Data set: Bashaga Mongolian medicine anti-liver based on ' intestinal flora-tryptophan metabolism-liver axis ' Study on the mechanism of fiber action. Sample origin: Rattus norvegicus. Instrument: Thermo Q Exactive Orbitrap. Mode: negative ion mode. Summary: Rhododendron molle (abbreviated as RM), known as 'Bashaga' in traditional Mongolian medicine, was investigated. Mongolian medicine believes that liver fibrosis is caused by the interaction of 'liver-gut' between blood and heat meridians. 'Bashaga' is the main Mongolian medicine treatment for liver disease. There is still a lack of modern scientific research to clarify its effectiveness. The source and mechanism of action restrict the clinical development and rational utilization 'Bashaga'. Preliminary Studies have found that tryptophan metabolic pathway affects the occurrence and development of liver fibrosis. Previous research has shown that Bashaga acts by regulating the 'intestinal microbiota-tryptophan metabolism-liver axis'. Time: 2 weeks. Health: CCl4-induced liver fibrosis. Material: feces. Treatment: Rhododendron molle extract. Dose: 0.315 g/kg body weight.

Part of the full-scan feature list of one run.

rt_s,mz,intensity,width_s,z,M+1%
92,273.1455,1.2e5,9,-,-
92,190.9434,1.1e5,9,-,-
92,259.0128,1.1e5,9,-,-
92,124.8900,1.1e5,15,-,-
92,245.0333,1.0e5,6,-,-
92,232.0463,1.0e5,13,-,-
92,194.9052,1.0e5,15,-,-
92,272.0081,9.8e4,9,-,-
92,137.8906,9.6e4,13,-,-
92,168.9803,9.3e4,9,-,-
92,214.0201,9.2e4,13,-,-
92,201.9803,9.0e4,15,-,-
92,229.9978,8.9e4,15,-,-
92,342.1303,8.8e4,11,-,-
92,275.1247,8.3e4,11,-,-
92,227.9599,8.1e4,9,-,-
92,316.0703,8.0e4,13,-,-
92,219.9312,7.5e4,11,-,-
92,276.0292,7.3e4,11,-,-
92,167.9962,7.3e4,11,-,-
92,150.9695,7.0e4,15,-,-
92,297.9694,6.8e4,11,-,-
92,347.0181,6.6e4,9,-,-
92,469.0510,6.5e4,11,-,-
92,210.0435,6.5e4,11,-,-
92,280.1038,6.4e4,17,-,-
92,253.0133,6.4e4,21,-,-
92,215.0224,5.9e4,17,-,-
92,192.0870,5.8e4,15,-,-
92,181.0709,5.7e4,19,-,-
92,272.0450,5.6e4,11,-,-
92,213.0165,5.4e4,9,-,-
92,272.9744,5.2e4,15,-,-
92,315.9799,5.2e4,11,-,-
92,312.1198,4.8e4,9,-,-
92,235.0026,4.5e4,11,-,-
92,118.8984,4.4e4,9,-,-
92,372.9626,4.2e4,8,-,-
94,315.0139,3.8e5,9,-,-
94,182.9959,3.4e5,9,-,-
94,245.0428,3.1e5,9,-,-
94,303.9208,3.1e5,15,-,-
94,199.0273,2.2e5,9,-,-
94,188.0013,2.1e5,9,-,-
94,305.9178,1.8e5,13,-,-
94,180.0326,1.6e5,11,-,-
94,240.0180,1.4e5,11,-,-
94,267.9441,1.4e5,13,-,-
94,262.9606,1.3e5,13,-,-
94,248.9705,1.3e5,11,-,-
94,210.0070,1.3e5,9,-,-
94,195.0073,1.2e5,11,-,-
94,375.0604,9.7e4,9,-,-
94,274.0132,9.6e4,11,-,-
94,339.8975,9.5e4,13,-,-
94,171.9455,9.4e4,19,-,-
94,343.1241,8.8e4,13,-,-
94,211.0006,7.7e4,9,-,-
94,296.9246,7.3e4,13,-,-
94,225.0610,7.2e4,15,-,-
94,330.1305,7.2e4,9,-,-
94,180.8988,7.1e4,21,-,-
94,264.9610,6.7e4,11,-,-
94,270.0651,6.7e4,9,-,-
94,223.0025,6.4e4,15,-,-
94,240.0544,6.3e4,13,-,-
94,242.0336,6.1e4,11,-,-
94,405.0703,5.9e4,9,-,-
94,157.0608,5.7e4,9,-,-
94,250.0930,5.6e4,19,-,-
94,118.9315,5.5e4,77,-,-
94,426.1616,5.4e4,9,-,-
94,277.9730,5.3e4,11,-,-
94,316.8928,5.3e4,11,-,-
94,379.0203,5.1e4,9,-,-
94,199.0717,5.0e4,21,-,-
94,178.8831,5.0e4,15,-,-
94,209.0230,4.9e4,9,-,-
94,186.8551,4.2e4,17,-,-
94,247.9704,4.0e4,11,-,-
94,138.9057,3.8e4,11,-,-
94,148.9087,3.5e4,9,-,-
96,256.0591,4.7e5,13,1,11
96,178.0711,3.7e5,11,-,-
96,221.0772,2.7e5,9,-,-
96,141.8669,2.6e5,19,-,-
96,113.0231,1.8e5,19,-,-
96,195.0502,1.8e5,15,-,-
96,173.0922,1.7e5,19,-,-
96,143.8640,1.6e5,17,-,-
96,189.8572,1.5e5,21,-,-
96,131.0338,1.4e5,17,-,-
96,311.8839,1.4e5,9,-,-
96,341.8943,1.1e5,13,-,-
96,356.1464,1.1e5,9,-,-
96,172.0063,1.0e5,9,-,-
96,160.0605,9.9e4,21,-,-
96,136.9086,8.5e4,19,-,-
96,239.9303,8.0e4,9,-,-
96,221.0232,6.2e4,19,-,-
96,164.0377,6.1e4,9,-,-
96,183.8777,4.9e4,9,-,-
96,187.0716,4.1e4,19,-,-
96,222.0180,4.1e4,13,-,-
96,291.1198,3.9e4,28,-,-
98,222.8293,4.7e5,13,-,-
98,224.8263,4.2e5,13,-,-
98,149.0444,2.9e5,15,-,-
98,237.9332,2.2e5,9,-,-
98,187.8601,2.0e5,19,-,-
98,179.0010,1.8e5,13,-,-
98,309.8868,1.7e5,11,-,-
98,427.1484,1.6e5,11,-,-
98,126.9038,1.0e5,15,-,-
98,284.0539,8.5e4,9,-,-
98,323.1457,8.3e4,9,-,-
98,368.0750,8.1e4,11,-,-
98,277.9042,7.7e4,9,-,-
98,291.9522,7.2e4,11,-,-
98,157.0356,7.2e4,9,-,-
98,170.0449,7.1e4,17,-,-
98,212.0229,6.3e4,19,-,-
98,219.0616,5.4e4,11,-,-
98,132.0654,5.2e4,19,-,-
98,233.0775,5.2e4,13,-,-
98,271.9148,5.0e4,13,-,-
98,260.0886,4.7e4,19,-,-
98,116.9311,4.3e4,67,-,-
98,179.9962,4.1e4,9,-,-
98,246.1092,4.0e4,15,-,-
98,207.8315,3.7e4,15,-,-
100,179.0552,4.8e5,19,1,6
100,188.9967,3.2e5,6,-,-
100,221.0661,2.6e5,15,-,-
100,380.9241,2.3e5,11,-,-
100,344.9472,2.3e5,9,-,-
100,382.9211,2.3e5,9,-,-
100,484.0153,2.1e5,11,-,-
100,247.9621,2.0e5,13,-,-
100,459.0447,1.7e5,9,-,-
100,237.0183,1.7e5,15,-,-
100,159.0764,1.7e5,13,-,-
100,442.1591,1.5e5,6,-,-
100,441.0334,1.4e5,11,-,-
100,465.9733,1.3e5,13,-,-
100,346.9440,1.3e5,11,-,-
100,173.0558,1.2e5,15,-,-
100,440.0256,9.5e4,11,-,-
100,439.0756,9.1e4,11,-,-
100,300.0395,8.1e4,19,-,-
100,201.9199,7.4e4,15,-,-
100,255.0179,7.3e4,15,-,-
100,263.0771,7.3e4,11,-,-
100,293.9677,5.3e4,9,-,-
100,264.9526,4.8e4,11,-,-
100,146.0811,4.5e4,13,-,-
100,285.0284,4.5e4,13,-,-
100,298.0602,3.4e4,11,-,-
100,206.9964,3.1e4,19,-,-
102,209.0118,3.6e5,11,-,-
102,152.9852,3.3e5,15,-,-
102,119.0337,3.2e5,15,-,-
102,266.0881,2.6e5,13,-,-
102,220.0821,2.5e5,13,-,-
102,101.0230,2.4e5,17,-,-
102,315.0766,1.3e5,9,-,-
102,222.9913,1.1e5,17,-,-
102,281.0877,9.7e4,13,-,-
102,318.9995,9.1e4,9,-,-
102,259.9860,8.7e4,6,-,-
102,205.0282,8.7e4,15,-,-
102,143.0339,7.5e4,23,-,-
102,486.0316,6.9e4,13,-,-
102,142.0498,6.3e4,13,-,-
102,222.0073,6.1e4,15,-,-
102,176.0919,5.7e4,15,-,-
102,320.0079,5.6e4,13,-,-
102,250.9977,5.5e4,17,-,-
102,159.9749,5.0e4,19,-,-
102,176.9966,4.9e4,11,-,-
102,313.1144,4.6e4,13,-,-
102,372.1412,4.5e4,9,-,-
102,539.1380,4.3e4,19,-,-
102,195.0325,4.2e4,15,-,-
102,238.0023,3.6e4,8,-,-
104,241.0020,3.4e5,11,-,-
104,252.0181,3.3e5,11,-,-
104,194.9961,3.2e5,11,-,-
104,335.0919,2.9e5,11,1,19
104,549.1671,2.9e5,13,1,24
104,169.0166,2.3e5,15,-,-
104,237.0660,2.2e5,9,-,-
104,211.0276,2.0e5,15,-,-
104,274.1044,1.7e5,11,-,-
104,307.0718,1.7e5,11,-,-
104,253.1192,1.4e5,9,-,-
104,193.0169,1.3e5,11,-,-
104,224.0229,1.2e5,21,-,-
104,247.0933,1.0e5,13,-,-
104,284.0446,1.0e5,15,-,-
